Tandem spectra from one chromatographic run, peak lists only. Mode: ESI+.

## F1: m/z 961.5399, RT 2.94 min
470.299 4
471.313 3
474.298 2
478.268 7
488.310 3
490.292 3
491.302 2
492.283 100
493.286 42
494.290 11
495.298 2
496.281 4
510.300 4
576.253 2

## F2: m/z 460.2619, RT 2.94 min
188.068 18
217.103 20
244.097 18
299.186 39
326.176 83
327.183 24
340.210 20
358.219 19
439.280 42
440.284 24
442.276 41
443.276 19
457.290 100
458.293 88

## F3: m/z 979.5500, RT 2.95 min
488.311 5
490.291 2
492.283 100
493.286 39
494.293 18
496.274 2
508.309 3
510.292 16
511.292 6

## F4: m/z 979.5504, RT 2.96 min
488.309 3
490.304 2
492.284 100
493.287 34
494.292 8
495.297 2
496.275 2
510.290 16
511.295 4

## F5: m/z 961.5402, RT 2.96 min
341.223 4
456.287 4
470.300 9
471.310 4
473.319 4
478.265 13
488.312 9
490.303 4
492.283 100
493.284 39
494.296 12
495.296 4
510.290 6
511.294 3

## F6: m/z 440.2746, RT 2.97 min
106.069 64
115.040 59
136.975 68
161.068 83
195.104 63
203.080 59
237.151 75
243.111 62
258.159 75
259.088 67
316.167 66
378.202 100
405.158 71
410.290 75

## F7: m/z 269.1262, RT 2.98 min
95.088 15
113.059 24
129.021 15
158.962 17
179.008 19
181.148 17
193.117 19
209.081 24
222.053 16
225.115 19
225.145 17
237.107 15
238.057 15
267.118 100

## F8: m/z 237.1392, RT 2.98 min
130.031 42
133.100 45
137.058 67
138.020 42
156.040 42
159.116 100
160.079 75
177.124 52
181.080 50
196.104 43
197.108 45
200.098 50
211.112 45
219.137 66

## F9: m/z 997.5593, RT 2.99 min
351.219 10
470.299 21
471.308 11
478.273 17
492.283 100
493.287 34
495.245 13
508.252 18
509.261 14
510.291 96
511.300 25
512.292 10
524.261 18
526.246 12

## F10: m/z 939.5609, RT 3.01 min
298.182 5
339.207 2
357.218 10
358.220 2
437.304 8
452.293 3
468.319 6
469.321 4
470.302 100
471.304 35
472.311 9
473.325 2
478.264 2
492.284 4

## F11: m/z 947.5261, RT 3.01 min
357.219 4
456.286 3
457.296 2
470.296 2
478.267 86
479.271 28
480.275 5
481.278 2
488.306 3
492.283 100
493.285 33
494.291 9
510.275 2
511.290 2

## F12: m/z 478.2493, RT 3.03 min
203.087 57
240.122 57
250.120 58
291.127 59
321.167 57
352.163 65
359.186 86
367.197 58
396.175 78
448.239 77
457.284 61
475.297 100
476.239 86
476.273 58

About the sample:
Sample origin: Cyanobacteria
Instrument: maXis
Preparation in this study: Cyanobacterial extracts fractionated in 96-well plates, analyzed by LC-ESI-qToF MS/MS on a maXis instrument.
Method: LC-ESI-qToF MS/MS, maXis
Data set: Cyanobacteria
